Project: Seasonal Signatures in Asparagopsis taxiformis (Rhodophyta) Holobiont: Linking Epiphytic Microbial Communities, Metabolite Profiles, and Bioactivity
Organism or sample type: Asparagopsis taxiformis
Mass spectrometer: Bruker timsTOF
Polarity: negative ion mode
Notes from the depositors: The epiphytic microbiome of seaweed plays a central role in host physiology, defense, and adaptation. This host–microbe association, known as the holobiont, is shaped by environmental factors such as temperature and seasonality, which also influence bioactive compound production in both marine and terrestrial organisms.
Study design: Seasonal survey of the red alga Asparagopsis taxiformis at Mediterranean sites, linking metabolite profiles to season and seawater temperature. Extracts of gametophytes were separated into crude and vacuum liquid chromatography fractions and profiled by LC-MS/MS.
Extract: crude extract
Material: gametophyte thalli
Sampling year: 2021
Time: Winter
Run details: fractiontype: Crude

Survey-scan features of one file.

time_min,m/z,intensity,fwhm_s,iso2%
12.30,641.7779,2.2e3,22,-
12.30,246.9426,2.0e3,39,-
12.30,142.9962,1.7e3,33,-
12.30,596.7832,1.2e3,16,-
12.32,458.8270,2.4e3,52,-
12.32,192.9113,1.7e3,32,-
12.32,694.7605,1.5e3,12,-
12.32,556.7975,1.4e3,27,-
12.34,376.9068,3.2e3,38,-
12.34,564.7910,2.3e3,41,-
12.34,449.8443,1.7e3,19,-
12.34,608.7907,1.5e3,16,-
12.35,555.8087,1.9e3,23,-
12.35,402.8675,1.5e3,25,-
12.37,134.9731,1.9e3,38,-
12.37,204.9707,1.8e3,35,-
12.39,376.8650,1.7e3,22,-
12.39,410.8626,1.4e3,7,-
12.44,394.8522,1.5e3,40,-
12.46,436.8437,3.2e3,35,-
12.46,470.8362,1.4e3,20,-
12.46,482.8296,1.2e3,12,-
12.47,370.8722,3.5e3,36,-
12.47,328.8839,1.6e3,13,-
12.49,476.8357,2.3e3,30,-
12.51,406.8484,1.3e3,15,-
12.53,304.9011,2.4e3,46,-
12.58,330.8803,2.5e3,40,-
12.61,472.8182,1.4e3,19,-
12.63,264.9086,4.1e3,54,-
12.63,328.8806,1.4e3,19,-
12.63,452.8165,1.3e3,11,-
12.65,198.9365,1.9e3,32,-
12.73,158.9440,1.8e3,78,-
12.75,224.9160,3.7e3,83,-
12.75,362.8405,1.4e3,8,-
12.77,388.8391,1.3e3,16,-
12.78,420.8257,1.4e3,29,-
12.82,300.8853,1.7e3,45,-
12.82,172.9581,1.2e3,17,-
12.85,340.8595,1.4e3,12,-
12.85,204.9709,1.3e3,13,-
12.97,220.8999,1.8e3,44,-
12.99,176.9361,3.7e3,37,-
13.01,260.8927,2.6e3,55,-
13.02,256.9027,1.4e3,23,-
13.04,198.9184,1.9e3,44,-
13.04,340.8591,1.2e3,17,-
13.11,201.0255,2.1e3,52,-
13.37,217.0032,1.9e3,38,-
13.37,198.9367,1.3e3,14,-
13.45,346.8462,1.2e3,7,-
13.47,452.8140,1.2e3,16,-
13.54,304.9009,1.5e3,12,-
13.54,100.9729,1.4e3,9,-
13.55,270.9428,1.7e3,29,-
13.55,330.8799,1.5e3,27,-
13.61,246.9302,2.1e3,53,-
13.61,288.8874,1.2e3,15,-
13.62,436.8426,1.9e3,34,-
13.64,376.9070,1.7e3,32,-
13.64,434.8466,1.6e3,21,-
13.64,347.8869,1.4e3,10,-
13.66,204.9134,4.4e3,41,-
13.66,328.8811,2.6e3,43,-
13.66,222.9151,2.6e3,43,-
13.66,546.8254,1.2e3,15,-
13.68,440.8606,4.3e3,30,-
13.68,144.9650,3.8e3,13,-
13.68,299.0446,3.3e3,13,-
13.70,350.8705,3.4e3,36,-
13.70,472.9882,1.7e3,5,-
13.70,341.0454,1.6e3,5,-
13.70,343.0628,1.4e3,6,-
13.72,221.0674,5.8e3,8,-
13.72,301.0523,4.1e3,8,-
13.72,407.0168,2.7e3,6,-
13.72,310.9353,1.7e3,28,-
13.72,512.9806,1.6e3,6,-
13.72,204.9708,1.5e3,37,-
13.76,315.1582,4.8e3,6,-
13.76,355.1503,2.2e3,5,-
13.76,184.9681,1.4e3,24,-
13.80,140.9782,3.5e3,36,-
13.80,506.8326,2.8e3,29,-
13.80,456.8345,1.8e3,29,-
13.82,312.9143,5.9e3,36,-
13.82,310.8781,3.4e3,29,-
13.82,162.9602,3.0e3,44,-
13.82,416.8420,2.8e3,33,-
13.82,244.8752,2.7e3,40,-
13.82,352.8630,2.5e3,44,-
13.82,612.7972,1.5e3,18,-
13.84,244.9060,3.1e3,39,-
13.84,394.8510,2.4e3,45,-
13.84,166.9574,2.0e3,41,-
13.84,392.8555,1.4e3,20,-
13.85,246.9428,1.4e3,21,-
13.87,286.8908,2.0e3,39,-
13.87,178.9032,1.8e3,42,-
13.87,288.8885,1.3e3,14,-
13.90,209.1547,2.4e3,5,-
13.92,277.1844,5.9e3,7,-
13.92,138.9106,2.5e3,45,-
13.94,292.1925,4.7e3,4,-
13.94,265.1480,2.5e3,4,-
13.98,291.2003,4.4e3,7,-
13.98,206.1550,3.2e3,4,-
13.98,180.9262,1.5e3,11,-
13.98,156.9209,1.3e3,8,-
14.01,311.1690,2.5e3,6,-
14.01,246.8986,2.3e3,34,-
14.04,305.2158,3.0e3,6,-
14.08,325.1850,3.3e3,6,-
14.16,339.2004,2.6e3,5,-
14.16,156.9550,1.6e3,7,-
14.16,937.5881,1.5e3,40,-
14.22,473.2830,4.0e3,4,-
14.23,443.1416,1.6e3,32,-
14.23,367.1638,1.5e3,20,-
14.30,566.4795,1.8e3,13,-
14.32,199.1705,4.4e3,5,-
14.32,343.2677,1.5e3,28,-
14.32,469.2385,1.3e3,10,-
14.35,366.1658,2.6e3,35,-
14.37,533.3518,2.6e3,31,-
14.37,997.6089,1.7e3,40,-
14.37,449.2948,1.6e3,21,-
14.40,419.1513,2.5e3,25,-
14.40,807.5253,1.6e3,13,-
14.42,519.3906,3.0e3,24,-
14.44,467.2867,5.2e3,32,-
14.44,533.4062,4.6e3,33,-
14.44,225.1859,3.3e3,5,-
14.44,511.3595,2.9e3,27,-
14.45,718.3145,4.2e3,40,-
14.45,467.2313,2.3e3,37,-
14.45,617.4823,1.9e3,26,-
14.45,307.1958,1.9e3,29,-
14.47,390.3121,2.9e3,37,-
14.47,453.2706,2.7e3,29,-
14.47,701.5933,2.1e3,31,-
14.47,221.0670,1.6e3,39,-
14.49,444.2443,2.8e3,29,-
14.49,375.2934,2.7e3,27,-
14.49,312.2908,2.2e3,38,-
14.49,100.9337,1.8e3,36,-
14.49,587.3389,1.4e3,9,-
14.49,331.2880,1.4e3,14,-
14.49,236.1057,1.3e3,13,-
14.51,213.1858,2.0e3,6,-
14.51,641.5728,2.0e3,31,-
14.52,306.1995,4.7e3,35,-
14.52,677.5490,2.4e3,28,-
14.52,475.3859,1.7e3,17,-
14.54,445.2394,4.2e3,30,-
14.54,468.2890,1.7e3,33,-
14.54,534.3535,1.2e3,21,-
14.54,690.2827,1.2e3,13,-
14.56,429.2473,2.4e3,47,-
14.59,172.9580,2.4e3,47,-
14.59,172.8429,1.8e3,33,-
14.59,156.9552,1.3e3,15,-
14.63,118.9269,1.5e3,67,-
14.65,239.2022,3.4e3,8,-
14.65,883.5569,1.5e3,13,-
14.70,351.3268,1.6e3,14,-
14.70,116.9623,1.5e3,9,-
14.77,261.0597,1.2e3,13,-
14.81,134.8946,2.6e3,63,-
